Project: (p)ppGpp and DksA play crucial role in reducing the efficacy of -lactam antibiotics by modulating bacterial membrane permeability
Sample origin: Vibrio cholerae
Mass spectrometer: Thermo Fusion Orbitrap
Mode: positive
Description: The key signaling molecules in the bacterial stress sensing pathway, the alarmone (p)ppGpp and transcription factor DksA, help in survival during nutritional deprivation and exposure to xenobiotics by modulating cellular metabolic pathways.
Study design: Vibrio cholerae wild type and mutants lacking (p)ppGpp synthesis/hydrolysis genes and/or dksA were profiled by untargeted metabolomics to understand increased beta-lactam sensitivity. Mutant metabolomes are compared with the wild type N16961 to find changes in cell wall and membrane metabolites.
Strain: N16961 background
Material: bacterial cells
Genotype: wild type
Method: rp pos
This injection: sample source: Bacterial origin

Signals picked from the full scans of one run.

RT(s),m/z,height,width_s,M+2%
146,176.9845,1.8e4,229,-
146,71.0493,1.3e4,223,-
146,107.0493,1.1e4,136,-
146,455.4073,8.4e3,90,-
146,187.0080,5.2e3,20,-
146,113.0190,5.1e3,14,-
146,253.1800,4.8e3,18,-
148,281.0512,1.5e4,189,-
148,146.0449,9.1e3,9,-
148,241.1799,6.2e3,94,-
148,302.1720,5.2e3,20,-
148,151.9747,4.8e3,14,-
149,119.0856,2.1e4,159,-
149,161.9696,1.2e4,214,-
149,163.1481,8.8e3,355,-
149,107.0009,5.4e3,44,-
151,165.0910,4.4e4,122,-
151,163.9403,2.4e4,101,-
151,243.2319,8.5e3,89,-
151,175.9606,6.0e3,18,-
153,173.0809,7.8e3,32,-
153,272.2302,5.7e3,39,-
153,175.9767,4.9e3,7,-
153,134.0893,4.4e3,16,-
155,269.1608,1.4e4,9,-
155,300.0613,7.9e3,145,-
155,275.1601,5.5e3,14,-
155,280.0968,5.5e3,11,-
155,206.0668,5.2e3,23,-
155,181.1012,5.1e3,21,-
155,164.1363,4.8e3,20,-
157,183.1014,1.1e4,25,-
157,117.0547,8.3e3,214,-
157,197.1157,6.3e3,25,-
157,163.0605,5.6e3,18,-
157,155.1342,5.3e3,16,-
158,86.9929,1.7e4,142,-
158,106.9921,1.6e4,112,-
158,70.0653,6.4e3,69,-
158,362.9854,6.1e3,14,-
158,142.1308,5.5e3,16,-
160,164.9481,3.9e4,128,-
160,99.1170,2.1e4,323,-
160,91.0391,1.2e4,218,-
160,166.9863,1.1e4,112,-
160,362.1387,1.1e4,158,-
160,147.9657,7.5e3,117,-
160,259.1904,5.4e3,27,-
160,142.0863,5.2e3,16,-
160,175.0965,5.2e3,28,-
160,125.0710,5.1e3,27,-
160,267.1955,5.0e3,14,-
162,134.9869,2.4e4,119,-
162,135.9454,2.2e4,108,-
162,152.9975,2.1e4,112,-
162,227.2370,1.8e4,189,-
162,77.0599,1.4e4,159,-
162,176.9706,9.1e3,154,-
162,143.1179,7.5e3,9,-
162,161.1173,6.0e3,27,-
162,158.9739,5.9e3,46,-
162,122.9295,5.4e3,14,-
162,110.0601,5.3e3,16,-
162,241.2049,5.2e3,12,-
162,182.9851,5.0e3,62,-
164,130.9653,4.1e4,333,-
164,193.0287,1.1e4,140,-
164,125.1326,9.6e3,223,-
164,105.9349,9.0e3,120,-
164,107.9505,8.9e3,144,-
164,165.1387,7.5e3,133,-
164,253.0319,6.3e3,20,-
164,104.0707,5.7e3,41,-
164,449.1213,4.9e3,7,-
165,167.0554,1.5e4,163,-
165,79.0544,1.3e4,200,-
165,151.0088,7.9e3,78,-
165,139.1392,6.1e3,57,-
167,183.1015,1.5e4,20,-
167,197.1900,1.2e4,356,-
167,139.9633,7.7e3,25,-
167,213.9227,7.6e3,44,-
167,153.9560,6.1e3,60,-
167,158.1257,5.3e3,12,-
167,112.0758,5.1e3,27,-
169,372.1055,4.5e4,21,-
169,136.0757,3.0e4,12,-
169,235.2461,1.7e4,133,-
169,123.0441,1.1e4,126,-
169,110.1046,1.1e4,255,-
169,100.0394,8.3e3,239,-
169,187.1693,7.9e3,182,-
169,430.0886,6.9e3,18,-
169,104.0343,6.5e3,46,-
171,165.0547,4.3e4,12,-
171,176.0376,2.9e4,14,-
171,132.9983,1.9e4,128,-
171,184.9693,1.1e4,119,-
171,100.0839,1.0e4,200,-
171,161.0961,7.8e3,177,-
171,237.1845,7.0e3,25,-
171,145.0346,5.8e3,18,-
173,95.0493,6.0e3,14,-
173,270.2510,4.8e3,12,-
173,155.1341,4.5e3,18,-
174,154.0839,9.6e3,7,-
174,119.0704,6.2e3,14,-
176,141.0910,2.1e4,21,-
176,167.9716,1.5e4,136,-
178,195.1228,1.8e4,172,-
178,157.0472,1.3e4,7,-
178,219.1340,1.1e4,7,-
178,159.1128,1.0e4,207,-
178,331.2844,6.0e3,50,-
178,143.9969,5.9e3,23,-
178,96.0890,5.0e3,21,-
180,259.0925,1.0e4,14,-
180,207.2108,7.0e3,74,-
180,375.1018,5.1e3,30,-
181,151.0754,1.7e4,207,-
181,253.2164,1.2e4,300,-
181,193.1222,9.8e3,21,-
181,233.1497,7.2e3,7,-
181,259.1904,6.9e3,76,-
181,90.0632,6.2e3,23,-
181,348.0706,5.2e3,11,-
183,133.1010,2.1e4,16,-
183,345.0460,8.6e3,16,-
183,188.0918,5.6e3,12,-
183,449.1215,5.1e3,21,-
183,158.0029,4.9e3,20,-
183,256.1601,4.7e3,21,-
185,323.0640,2.4e4,19,-
185,270.0585,1.3e4,12,-
185,151.1482,1.2e4,223,-
185,243.1955,5.4e3,28,-
185,242.2196,5.2e3,14,-
185,95.0492,5.0e3,16,-
185,388.1277,4.7e3,18,-
187,248.0765,4.2e4,12,-
187,195.9665,1.4e4,129,-
187,172.9924,8.1e3,108,-
187,115.0503,7.5e3,34,-
187,197.1165,6.2e3,30,-
187,136.1050,5.4e3,11,-
187,332.2796,5.3e3,19,-
189,635.1415,7.5e3,18,-
189,193.1218,7.0e3,11,-
189,218.1832,6.9e3,35,-
190,154.0839,1.6e4,7,-
190,149.1325,9.8e3,441,-
192,220.0638,3.1e4,11,-
192,406.3528,1.9e4,7,-
192,265.0853,1.2e4,7,-
192,179.1067,7.9e3,198,-
192,220.0816,7.4e3,7,-
192,142.1672,6.4e3,19,-
192,273.2061,5.4e3,32,-
194,291.1187,1.1e4,9,-
194,136.1202,5.3e3,18,-
196,127.0503,1.0e4,9,-
196,373.0807,7.6e3,135,-
196,280.0968,5.9e3,27,-
196,223.0965,5.7e3,11,-
196,110.0601,4.3e3,11,-
197,141.0910,1.8e4,27,-
197,237.1848,7.0e3,19,-
197,161.1172,6.3e3,32,-
197,468.1022,6.1e3,16,-
197,175.0965,5.9e3,21,-
197,442.3010,5.6e3,12,-
199,372.1055,3.9e4,11,-
199,108.0809,1.2e4,232,-
199,86.1047,8.1e3,200,-
199,193.1219,7.2e3,16,-
199,165.1638,6.9e3,20,-
199,265.2162,6.4e3,18,-
199,93.0547,6.2e3,11,-
199,222.1124,4.9e3,7,-
201,169.0472,2.0e4,7,-
201,161.0122,1.7e4,323,-
201,139.1482,1.2e4,218,-
201,430.0888,7.3e3,18,-
201,131.1067,7.0e3,44,-
201,133.9591,6.0e3,21,-
201,145.0859,5.2e3,14,-
203,189.1122,7.9e3,133,-
203,194.1468,7.5e3,25,-
204,178.9638,2.7e4,301,-
204,111.0234,2.2e4,195,-
204,313.1143,8.7e3,12,-
204,83.0493,7.3e3,168,-
204,158.1257,7.0e3,20,-
204,153.0546,6.0e3,39,-
204,119.0703,5.9e3,11,-
206,191.9719,2.4e4,273,-
206,183.1744,2.1e4,454,-
206,227.9383,2.1e4,99,-
206,133.1013,1.9e4,294,-
206,225.2213,1.2e4,521,-
